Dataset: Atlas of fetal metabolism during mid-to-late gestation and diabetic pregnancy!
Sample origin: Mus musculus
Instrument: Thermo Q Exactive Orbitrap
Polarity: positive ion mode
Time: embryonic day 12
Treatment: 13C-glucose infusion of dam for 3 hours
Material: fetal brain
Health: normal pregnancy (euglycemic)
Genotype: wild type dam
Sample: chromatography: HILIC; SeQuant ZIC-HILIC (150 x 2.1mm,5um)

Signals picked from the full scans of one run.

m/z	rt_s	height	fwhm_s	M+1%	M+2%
245.210	1570	4.5e3	154	-	-
104.059	1574	4.3e3	21	-	-
341.216	1578	5.0e3	173	-	-
240.122	1578	4.1e3	25	-	-
205.117	1578	4.0e3	113	-	-
215.157	1578	3.8e3	24	-	-
211.143	1581	4.9e3	257	-	-
214.252	1585	6.0e3	166	-	-
366.208	1585	5.3e3	215	-	-
380.335	1585	5.0e3	139	-	-
280.153	1585	4.5e3	125	-	-
190.143	1585	4.5e3	146	-	-
570.454	1585	4.5e3	21	-	-
153.050	1585	4.4e3	46	-	-
262.942	1585	4.3e3	32	-	-
171.102	1588	5.5e3	77	-	-
212.127	1592	4.0e4	21	-	-
212.070	1592	7.3e3	46	-	-
171.105	1592	5.5e3	28	-	-
194.128	1592	4.5e3	50	-	-
198.148	1592	4.0e3	49	-	-
193.158	1592	3.6e3	18	-	-
242.174	1592	3.6e3	25	-	-
187.224	1595	5.6e3	106	-	-
212.177	1599	3.0e4	95	-	-
174.184	1599	5.1e3	50	-	-
327.076	1599	4.5e3	60	-	-
155.069	1599	4.2e3	28	-	-
211.096	1599	4.2e3	91	-	-
410.182	1599	3.8e3	25	-	-
171.120	1602	7.4e3	57	-	-
171.089	1602	7.0e3	35	-	-
209.059	1602	4.2e3	32	-	-
174.075	1602	3.7e3	35	-	-
158.190	1606	3.9e4	74	11	-
212.014	1606	2.1e4	67	-	-
214.216	1606	6.9e3	50	-	-
149.059	1606	4.1e3	43	-	-
231.049	1606	4.1e3	53	-	-
168.101	1606	3.8e3	28	-	-
229.126	1606	3.8e3	25	-	-
186.221	1609	3.7e4	195	-	-
200.236	1609	8.2e3	92	-	-
421.198	1609	4.1e3	35	-	-
247.225	1609	3.8e3	32	-	-
245.209	1613	4.9e3	36	-	-
196.132	1613	4.3e3	32	-	-
81.017	1613	4.0e3	70	-	-
152.070	1613	3.6e3	32	-	-
91.054	1616	4.7e3	21	-	-
179.106	1616	4.5e3	56	-	-
100.039	1620	3.8e3	28	-	-
215.126	1624	3.7e3	32	-	-
262.942	1630	4.2e3	46	-	-
143.070	1630	3.8e3	35	-	-
171.104	1634	5.8e3	35	-	-
147.112	1634	4.6e3	131	-	-
232.039	1637	4.2e3	31	-	-
190.143	1637	3.7e3	32	-	-
252.205	1641	3.8e3	24	-	-
115.094	1644	4.2e3	46	-	-
190.115	1644	3.7e3	53	-	-
170.080	1648	4.5e3	63	-	-
253.146	1648	4.4e3	35	-	-
193.142	1651	3.5e3	28	-	-
89.071	1655	4.8e3	84	-	-
204.086	1662	3.6e3	14	-	-
331.184	1665	3.9e3	21	-	-
